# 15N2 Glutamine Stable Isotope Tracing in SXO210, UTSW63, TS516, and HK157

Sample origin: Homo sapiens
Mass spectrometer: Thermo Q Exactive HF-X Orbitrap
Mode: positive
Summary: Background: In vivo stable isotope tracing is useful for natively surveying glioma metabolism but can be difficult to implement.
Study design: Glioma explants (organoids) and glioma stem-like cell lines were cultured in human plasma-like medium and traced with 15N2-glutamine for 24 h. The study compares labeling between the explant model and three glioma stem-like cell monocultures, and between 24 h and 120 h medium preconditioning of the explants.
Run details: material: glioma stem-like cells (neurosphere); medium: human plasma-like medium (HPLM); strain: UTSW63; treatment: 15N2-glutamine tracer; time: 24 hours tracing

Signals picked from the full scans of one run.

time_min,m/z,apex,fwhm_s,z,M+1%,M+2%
7.67,212.094,1.3e7,3,-,-,-
7.67,126.021,1.9e6,5,-,-,-
7.67,112.895,1.5e6,6,-,-,-
7.67,96.921,1.2e6,6,-,-,-
7.67,80.948,1.1e6,5,-,-,-
7.67,74.060,8.6e5,13,-,-,-
7.67,95.060,6.5e5,8,-,-,-
7.67,251.140,5.5e5,5,-,-,-
7.68,122.081,1.7e8,5,1,0,-
7.68,120.065,1.3e7,10,1,2,4
7.68,104.070,7.4e6,6,1,2,-
7.68,123.084,6.5e6,5,1,8,-
7.68,198.088,3.3e6,13,-,-,-
7.68,102.055,1.7e6,10,-,-,-
7.68,198.096,1.5e6,3,-,-,-
7.68,333.085,6.9e5,8,-,-,-
7.70,274.091,1.6e6,6,-,-,-
7.70,74.096,8.9e5,15,-,-,-
7.70,302.069,8.8e5,7,-,-,-
7.70,310.112,6.5e5,8,-,-,-
7.72,201.933,7.9e5,10,-,-,-
7.72,713.064,7.8e5,8,-,-,-
7.72,711.067,5.5e5,7,-,-,-
7.72,715.060,5.5e5,6,-,-,-
7.74,149.070,2.7e7,3,-,-,-
7.74,131.047,1.6e7,3,-,-,-
7.74,185.959,1.3e6,13,-,-,-
7.74,125.995,8.7e5,8,-,-,-
7.76,85.041,1.7e7,3,-,-,-
7.76,332.561,1.1e7,5,-,-,-
7.76,123.055,2.6e6,7,-,-,-
7.76,333.062,2.1e6,5,-,-,-
7.78,126.022,1.8e8,7,1,1,3
7.78,148.004,7.0e6,7,-,-,-
7.78,251.036,6.0e6,5,-,-,-
7.78,163.977,3.4e6,7,-,-,-
7.78,542.066,1.8e6,8,1,17,-
7.78,523.046,1.6e6,6,-,-,-
7.78,170.057,1.1e6,6,-,-,-
7.78,360.149,9.1e5,5,-,-,-
7.78,539.019,9.1e5,6,-,-,-
7.78,167.048,8.6e5,7,-,-,-
7.78,143.048,7.9e5,7,-,-,-
7.78,127.021,7.2e5,7,-,-,-
7.78,108.011,7.2e5,6,-,-,-
7.78,501.064,5.6e5,5,-,-,-
7.78,97.028,5.5e5,7,-,-,-
7.80,85.041,8.0e7,8,1,3,-
7.80,664.114,1.7e7,8,1,25,6
7.80,84.044,1.2e7,5,1,2,19
7.80,773.074,2.8e6,6,-,-,-
7.80,398.031,1.3e6,6,-,-,-
7.80,224.820,1.2e6,5,-,-,-
7.80,524.056,1.1e6,6,1,15,-
7.80,213.097,9.9e5,10,-,-,-
7.80,775.070,8.5e5,5,-,-,-
7.80,428.034,6.6e5,7,-,-,-
7.80,214.090,5.6e5,13,-,-,-
7.80,136.061,5.5e5,8,-,-,-
7.80,127.038,5.0e5,8,-,-,-
7.80,795.056,4.9e5,6,-,-,-
7.82,149.070,4.9e8,8,1,4,-
7.82,131.047,3.0e8,6,1,3,-
7.82,85.041,1.0e8,5,1,2,-
7.82,147.076,6.5e7,6,1,3,7
7.82,130.050,4.3e7,6,1,1,20
7.82,148.073,2.2e7,6,1,3,99
7.82,103.065,3.3e6,6,-,-,-
7.82,381.078,3.1e6,6,-,-,-
7.82,365.104,2.8e6,7,1,11,-
7.82,169.985,1.8e6,11,-,-,-
7.82,172.073,1.6e6,5,-,-,-
7.82,103.052,1.6e6,5,-,-,-
7.82,271.142,1.2e6,7,-,-,-
7.82,420.013,9.0e5,8,-,-,-
7.82,80.049,7.4e5,8,-,-,-
7.82,348.929,7.4e5,5,-,-,-
7.82,332.955,6.0e5,6,-,-,-
7.84,84.044,5.4e6,5,1,5,44
7.84,208.118,8.1e5,9,-,-,-
7.86,85.041,3.5e7,6,1,7,-
7.86,686.096,1.1e6,9,1,30,-
7.86,564.048,9.3e5,7,1,14,-
7.86,250.050,8.6e5,7,-,-,-
7.86,169.057,6.8e5,6,-,-,-
7.87,85.041,2.3e7,7,-,-,-
7.87,171.052,9.1e6,6,1,3,-
7.87,187.026,7.0e6,6,1,3,4
7.89,193.034,1.5e6,5,-,-,-
7.89,209.007,1.3e6,6,-,-,-
7.91,85.041,1.0e7,5,-,-,-
7.91,474.114,7.1e5,8,-,-,-
7.91,473.118,5.5e5,8,-,-,-
7.95,104.070,1.1e6,8,-,-,-
7.97,133.060,5.2e6,7,-,-,-
7.97,155.042,7.9e5,6,-,-,-
8.03,76.039,1.0e7,7,1,1,-
8.03,222.028,5.7e6,14,-,-,-
8.03,184.065,5.1e5,8,-,-,-
8.05,206.055,7.5e6,14,1,5,-
8.05,184.079,2.6e6,6,-,-,-
8.05,184.026,2.5e6,9,1,6,-
8.07,367.138,1.6e8,6,1,9,1
8.07,427.104,9.0e6,6,1,7,-
8.07,243.121,6.0e6,8,1,5,-
8.07,389.120,3.7e6,7,1,11,-
8.07,405.093,1.4e6,6,-,-,-
8.07,395.160,1.3e6,8,-,-,-
8.07,550.204,8.6e5,5,-,-,-
8.07,224.820,6.0e5,6,-,-,-
8.09,184.073,4.1e8,9,1,5,-
8.09,86.096,3.0e6,8,1,5,-
8.09,124.999,2.6e6,8,-,-,-
8.09,98.984,1.2e6,7,-,-,-
8.09,185.070,7.5e5,8,-,-,-
8.10,262.050,8.9e6,9,1,4,3
8.10,271.142,1.5e6,18,1,8,-
8.10,529.111,6.1e5,7,-,-,-
8.10,535.119,6.0e5,9,-,-,-
8.12,308.090,5.5e7,8,1,4,2
8.12,309.087,1.1e7,8,1,4,4
8.12,216.062,4.5e6,7,1,4,-
8.12,513.137,2.3e6,8,-,-,-
8.12,179.048,8.3e5,8,-,-,-
8.14,148.060,1.7e7,5,-,-,-
8.14,106.050,5.4e6,6,-,-,-
8.14,238.044,5.7e5,11,-,-,-
8.18,84.044,1.7e7,3,-,-,-
8.18,130.050,1.7e7,3,-,-,-
8.18,346.046,1.3e7,7,1,6,5
8.18,330.072,1.3e7,8,1,5,3
8.18,102.055,3.7e6,3,-,-,-
8.18,331.069,2.4e6,8,-,-,-
8.18,347.043,2.3e6,8,1,28,11
8.18,368.027,5.4e5,7,-,-,-
8.20,148.027,1.3e6,7,-,-,-
8.20,352.054,8.7e5,8,-,-,-
8.20,148.056,7.5e5,8,-,-,-
8.20,149.024,5.2e5,10,-,-,-
8.22,176.103,2.1e7,7,1,4,-
8.22,159.076,1.2e7,7,1,4,-
8.22,85.041,9.9e6,5,1,4,-
8.22,214.058,6.3e6,7,1,6,5
8.22,113.070,1.0e6,7,-,-,-
8.24,148.060,2.4e8,6,1,2,1
8.24,149.057,6.0e7,6,1,3,-
8.24,84.044,4.7e7,5,1,2,1
8.24,130.050,4.4e7,6,1,2,1
8.24,104.107,2.4e7,15,-,-,-
8.24,149.063,1.1e7,5,1,1,2
8.24,102.055,1.1e7,6,1,3,-
8.24,131.047,8.7e6,7,1,4,-
8.24,212.094,5.7e6,18,1,6,3
8.24,198.084,5.0e6,6,1,4,-
8.24,103.052,2.4e6,7,-,-,-
8.24,250.050,2.0e6,10,1,10,8
8.24,186.015,9.8e5,7,-,-,-
8.26,84.044,3.7e7,6,1,3,1
8.26,192.024,2.0e6,7,1,7,-
8.26,170.042,1.4e6,7,-,-,-
8.26,207.997,1.1e6,8,-,-,-
8.26,381.078,7.3e5,13,-,-,-
8.27,104.107,2.6e7,13,-,-,-
8.27,365.104,8.8e5,17,1,19,-
8.27,148.095,5.3e5,9,-,-,-
8.27,374.094,5.2e5,7,-,-,-
8.35,134.045,8.6e6,3,1,2,-
8.35,489.112,1.2e6,8,-,-,-
8.35,490.109,1.1e6,9,1,8,6
8.37,104.107,2.6e7,10,1,4,-
8.37,134.045,9.3e6,7,1,2,-
8.37,135.041,1.6e6,6,1,2,-
8.37,88.039,6.9e5,7,-,-,-
8.37,178.008,6.2e5,7,-,-,-
8.41,353.025,7.4e5,8,1,8,-
8.43,331.044,3.4e6,9,1,6,1
8.43,278.112,9.3e5,7,1,6,-
8.51,104.107,2.1e7,6,1,4,-
8.51,89.071,1.2e6,49,-,-,-
8.53,142.026,1.5e7,3,1,1,-
8.53,179.981,5.4e5,5,-,-,-
8.55,104.107,2.1e7,10,-,-,-
8.55,212.052,5.8e5,7,-,-,-
8.56,142.026,2.1e7,8,1,1,-
8.56,283.044,1.3e6,8,1,3,-
8.56,305.026,7.0e5,8,1,3,-
8.58,164.008,3.6e6,10,-,-,-
8.58,201.963,8.4e5,12,-,-,-
8.58,179.982,7.2e5,7,-,-,-
8.60,185.990,8.9e5,12,-,-,-
8.64,89.071,1.2e6,6,-,-,-
8.66,118.086,2.2e6,69,-,-,-
8.70,399.143,5.7e6,15,1,8,3
8.70,106.086,2.4e6,5,-,-,-
8.70,250.092,7.3e5,16,-,-,-
8.72,339.036,6.7e5,8,1,9,-
8.72,203.052,6.5e5,5,-,-,-
8.74,317.055,7.3e6,9,1,6,1
8.74,250.050,2.5e6,9,1,4,-
8.74,400.140,5.5e5,16,-,-,-
